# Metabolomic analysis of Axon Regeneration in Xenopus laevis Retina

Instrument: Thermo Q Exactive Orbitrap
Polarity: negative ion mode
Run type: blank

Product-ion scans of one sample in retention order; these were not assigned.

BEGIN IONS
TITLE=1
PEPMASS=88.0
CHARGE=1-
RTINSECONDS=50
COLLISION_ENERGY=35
55.0 70
58.9 79
66.7 77
71.6 93
80.9 79
81.1 100
85.2 87
87.7 99
87.7 96
87.7 76
END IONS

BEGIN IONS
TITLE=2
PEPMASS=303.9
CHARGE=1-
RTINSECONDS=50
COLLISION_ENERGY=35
87.0 3
102.0 13
102.9 5
103.0 20
115.0 7
131.0 100
145.9 22
159.0 71
189.9 6
203.9 4
247.9 6
259.9 4
END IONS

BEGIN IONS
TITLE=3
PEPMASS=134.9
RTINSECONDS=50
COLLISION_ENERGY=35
89.0 1
134.9 100
END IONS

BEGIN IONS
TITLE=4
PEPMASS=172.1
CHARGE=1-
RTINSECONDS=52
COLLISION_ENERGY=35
131.1 2
156.1 52
157.1 5
172.1 100
END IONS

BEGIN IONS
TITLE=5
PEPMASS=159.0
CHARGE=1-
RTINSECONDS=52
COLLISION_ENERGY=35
58.0 23
60.0 6
69.0 6
87.0 5
103.0 53
104.0 7
113.0 5
131.0 100
132.0 13
159.0 4
END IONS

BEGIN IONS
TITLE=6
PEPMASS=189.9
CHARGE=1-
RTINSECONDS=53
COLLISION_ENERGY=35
62.0 4
87.9 13
102.0 100
102.9 96
102.9 28
103.9 17
117.9 10
118.9 8
143.9 15
145.9 85
146.9 19
161.9 6
END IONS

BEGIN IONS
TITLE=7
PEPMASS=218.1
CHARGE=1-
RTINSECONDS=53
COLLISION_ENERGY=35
156.1 19
172.1 100
173.1 8
END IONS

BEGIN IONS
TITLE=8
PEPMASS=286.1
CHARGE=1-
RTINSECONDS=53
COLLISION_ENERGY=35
69.0 86
113.0 100
END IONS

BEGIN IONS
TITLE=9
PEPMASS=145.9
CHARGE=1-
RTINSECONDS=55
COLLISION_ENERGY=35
58.0 21
62.0 3
87.9 13
102.0 39
102.9 13
102.9 100
102.9 8
103.9 7
117.9 5
118.9 3
123.9 6
145.9 7
END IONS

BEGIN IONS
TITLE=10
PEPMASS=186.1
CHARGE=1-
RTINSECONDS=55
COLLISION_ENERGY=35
58.0 2
62.0 44
66.0 19
69.0 7
97.1 2
99.0 2
102.9 10
113.0 11
122.9 2
125.1 14
139.9 5
139.9 9
140.9 10
142.9 10
155.9 3
156.1 33
157.1 3
157.9 2
157.9 2
186.1 100
END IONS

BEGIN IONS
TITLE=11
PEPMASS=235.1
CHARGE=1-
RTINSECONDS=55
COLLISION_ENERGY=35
62.0 100
87.9 4
103.9 9
132.9 5
134.9 19
136.9 10
END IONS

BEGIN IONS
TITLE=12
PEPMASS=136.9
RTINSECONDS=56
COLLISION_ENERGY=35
93.0 2
136.9 100
137.0 1
END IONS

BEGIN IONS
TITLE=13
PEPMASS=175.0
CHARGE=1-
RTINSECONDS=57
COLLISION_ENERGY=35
62.0 53
119.0 35
147.0 100
148.0 9
175.0 8
END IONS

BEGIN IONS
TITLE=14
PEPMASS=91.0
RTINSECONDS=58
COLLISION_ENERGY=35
54.0 59
62.0 72
66.5 71
72.5 63
75.5 71
81.5 69
87.7 100
87.7 79
END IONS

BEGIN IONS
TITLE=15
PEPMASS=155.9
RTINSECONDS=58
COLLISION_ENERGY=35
58.0 100
155.9 90
END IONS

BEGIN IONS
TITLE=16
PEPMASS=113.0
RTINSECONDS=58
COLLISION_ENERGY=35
69.0 100
113.0 6
END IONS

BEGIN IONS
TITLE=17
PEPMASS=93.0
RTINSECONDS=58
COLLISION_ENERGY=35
60.1 6
65.0 10
65.1 6
66.0 100
66.2 6
66.9 6
69.0 7
70.7 7
73.8 7
76.8 7
79.1 7
81.2 9
87.7 6
88.6 7
92.9 12
93.0 11
93.0 13
END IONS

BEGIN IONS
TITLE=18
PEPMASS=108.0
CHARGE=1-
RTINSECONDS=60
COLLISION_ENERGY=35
62.0 100
94.9 7
95.9 9
END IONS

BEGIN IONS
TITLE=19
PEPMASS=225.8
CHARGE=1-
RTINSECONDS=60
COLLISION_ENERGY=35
123.9 30
125.9 100
127.9 29
225.8 26
END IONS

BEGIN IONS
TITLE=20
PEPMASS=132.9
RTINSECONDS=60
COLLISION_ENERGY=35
132.9 100
END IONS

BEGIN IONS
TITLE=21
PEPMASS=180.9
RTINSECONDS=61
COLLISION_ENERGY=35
58.0 84
60.0 8
114.9 13
116.9 68
136.9 3
136.9 3
137.9 6
180.8 14
180.9 100
END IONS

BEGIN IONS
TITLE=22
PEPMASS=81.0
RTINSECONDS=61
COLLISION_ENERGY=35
52.0 10
54.6 9
66.3 11
68.2 12
70.5 10
70.6 10
70.6 14
74.4 12
77.4 12
80.9 100
81.0 19
END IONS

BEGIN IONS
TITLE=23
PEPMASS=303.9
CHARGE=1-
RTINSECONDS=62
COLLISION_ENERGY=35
87.0 3
102.0 11
102.9 5
103.0 19
115.0 7
131.0 100
145.9 23
159.0 67
159.8 4
189.9 7
203.9 4
247.9 5
259.9 4
END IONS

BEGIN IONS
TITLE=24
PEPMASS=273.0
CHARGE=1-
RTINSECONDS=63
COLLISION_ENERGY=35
103.0 19
115.0 8
131.0 100
159.0 86
217.0 3
END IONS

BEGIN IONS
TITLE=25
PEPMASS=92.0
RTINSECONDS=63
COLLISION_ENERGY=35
54.4 43
54.7 37
65.0 43
66.0 100
70.5 36
75.4 43
85.9 39
87.6 41
87.7 83
87.7 82
END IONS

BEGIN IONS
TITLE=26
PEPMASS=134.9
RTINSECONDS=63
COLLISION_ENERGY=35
134.9 100
END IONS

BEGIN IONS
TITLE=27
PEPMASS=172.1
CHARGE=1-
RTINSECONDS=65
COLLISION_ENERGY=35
131.1 2
156.1 62
157.1 6
172.1 100
END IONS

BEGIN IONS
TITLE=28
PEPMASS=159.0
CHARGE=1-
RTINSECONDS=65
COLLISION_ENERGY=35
58.0 33
60.0 8
69.0 8
87.0 7
103.0 56
104.0 7
113.0 6
115.0 3
131.0 100
132.0 13
159.0 4
END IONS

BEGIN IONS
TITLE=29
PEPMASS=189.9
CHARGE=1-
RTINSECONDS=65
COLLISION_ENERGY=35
62.0 5
87.9 12
102.0 100
102.9 86
102.9 31
103.9 15
117.9 9
118.9 7
143.9 21
145.9 75
146.9 17
161.9 8
END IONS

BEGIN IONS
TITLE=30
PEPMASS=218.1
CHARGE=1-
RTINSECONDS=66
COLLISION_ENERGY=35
156.1 23
172.1 100
173.1 7
END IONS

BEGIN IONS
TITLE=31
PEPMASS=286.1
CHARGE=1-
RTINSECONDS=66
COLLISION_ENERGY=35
69.0 100
113.0 96
END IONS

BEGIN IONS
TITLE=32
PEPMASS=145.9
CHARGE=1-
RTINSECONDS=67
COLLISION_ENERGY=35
58.0 33
62.0 5
87.9 25
101.1 3
102.0 38
102.0 3
102.9 19
102.9 100
102.9 14
103.9 13
105.9 3
117.9 6
118.9 4
119.9 6
123.9 10
145.9 7
END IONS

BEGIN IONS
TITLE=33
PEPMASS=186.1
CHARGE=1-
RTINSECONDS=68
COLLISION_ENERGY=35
58.0 2
62.0 33
66.0 21
69.0 6
91.9 2
97.1 2
102.9 5
113.0 10
122.9 3
125.1 17
139.9 10
139.9 8
140.9 6
142.9 2
142.9 6
155.9 2
156.1 35
157.1 3
157.9 2
157.9 4
186.1 100
END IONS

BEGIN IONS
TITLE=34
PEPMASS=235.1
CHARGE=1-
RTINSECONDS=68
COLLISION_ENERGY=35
62.0 100
87.9 5
103.9 10
132.9 4
134.9 22
136.9 11
146.9 3
234.8 4
END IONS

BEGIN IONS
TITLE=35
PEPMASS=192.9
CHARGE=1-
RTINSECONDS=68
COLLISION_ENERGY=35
62.0 8
89.9 23
90.9 100
91.9 6
95.1 5
97.0 7
98.9 3
105.9 7
112.9 11
158.8 37
193.0 15
END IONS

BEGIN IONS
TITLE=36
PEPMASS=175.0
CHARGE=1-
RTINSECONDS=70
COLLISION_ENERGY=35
62.0 49
95.9 3
119.0 30
129.1 5
147.0 100
148.0 10
158.1 3
175.0 7
END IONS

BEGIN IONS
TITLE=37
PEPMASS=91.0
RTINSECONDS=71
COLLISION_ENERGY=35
51.3 52
52.4 46
62.1 64
62.1 70
68.1 59
80.6 66
87.7 100
END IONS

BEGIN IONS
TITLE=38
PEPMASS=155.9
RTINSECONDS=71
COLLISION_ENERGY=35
58.0 83
155.9 100
END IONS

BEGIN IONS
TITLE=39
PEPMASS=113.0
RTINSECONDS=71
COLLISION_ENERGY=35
69.0 100
113.0 6
END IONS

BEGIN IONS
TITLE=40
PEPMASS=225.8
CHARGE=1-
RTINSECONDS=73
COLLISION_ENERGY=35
123.9 29
125.9 100
127.9 29
181.0 3
225.8 39
END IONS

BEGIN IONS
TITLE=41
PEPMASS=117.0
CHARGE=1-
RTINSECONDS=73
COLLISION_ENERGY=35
59.0 7
73.0 100
74.0 4
99.0 9
99.9 3
116.9 12
116.9 5
117.0 25
END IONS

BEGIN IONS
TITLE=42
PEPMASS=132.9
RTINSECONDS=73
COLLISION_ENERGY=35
132.9 100
END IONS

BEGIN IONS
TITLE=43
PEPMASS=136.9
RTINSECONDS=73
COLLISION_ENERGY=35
93.0 2
136.9 100
137.0 1
END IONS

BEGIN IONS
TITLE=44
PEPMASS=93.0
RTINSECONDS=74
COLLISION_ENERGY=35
51.0 4
51.9 4
52.7 4
57.5 4
65.0 7
66.0 100
67.1 4
67.4 4
68.7 4
70.6 4
71.5 4
87.7 5
87.7 5
88.9 5
92.9 10
93.0 8
93.0 12
END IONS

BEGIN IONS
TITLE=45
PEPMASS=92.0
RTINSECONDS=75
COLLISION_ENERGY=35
57.8 11
62.0 12
65.0 13
66.0 100
66.4 10
76.1 11
87.7 23
92.0 24
END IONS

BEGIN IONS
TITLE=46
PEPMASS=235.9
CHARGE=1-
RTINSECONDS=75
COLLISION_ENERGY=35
62.0 100
87.9 10
102.9 5
103.9 25
123.9 3
134.9 9
136.9 19
138.9 4
146.9 8
END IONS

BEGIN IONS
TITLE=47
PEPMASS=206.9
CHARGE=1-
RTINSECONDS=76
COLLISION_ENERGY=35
62.0 100
80.0 3
87.7 3
102.9 13
103.9 4
118.9 4
118.9 14
119.0 4
122.9 11
124.9 5
127.9 3
156.1 4
157.9 52
158.9 4
159.9 88
161.1 3
162.8 50
162.9 27
163.0 12
163.8 30
163.9 5
172.1 24
207.0 4
207.0 8
END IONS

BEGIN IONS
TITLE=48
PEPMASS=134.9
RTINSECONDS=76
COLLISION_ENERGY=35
89.0 1
134.9 100
END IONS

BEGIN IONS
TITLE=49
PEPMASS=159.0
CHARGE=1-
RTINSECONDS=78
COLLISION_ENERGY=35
58.0 52
60.0 13
69.0 11
87.0 5
103.0 59
104.0 7
113.0 9
131.0 100
132.0 14
159.0 4
END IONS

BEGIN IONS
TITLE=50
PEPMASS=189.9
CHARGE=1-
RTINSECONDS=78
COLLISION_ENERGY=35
62.0 8
87.9 14
102.0 100
102.9 92
102.9 33
103.9 19
117.9 10
118.9 7
143.9 36
145.9 78
146.9 21
161.9 14
189.9 3
END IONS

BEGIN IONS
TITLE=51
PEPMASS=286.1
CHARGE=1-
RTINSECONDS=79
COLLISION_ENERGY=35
69.0 67
113.0 100
END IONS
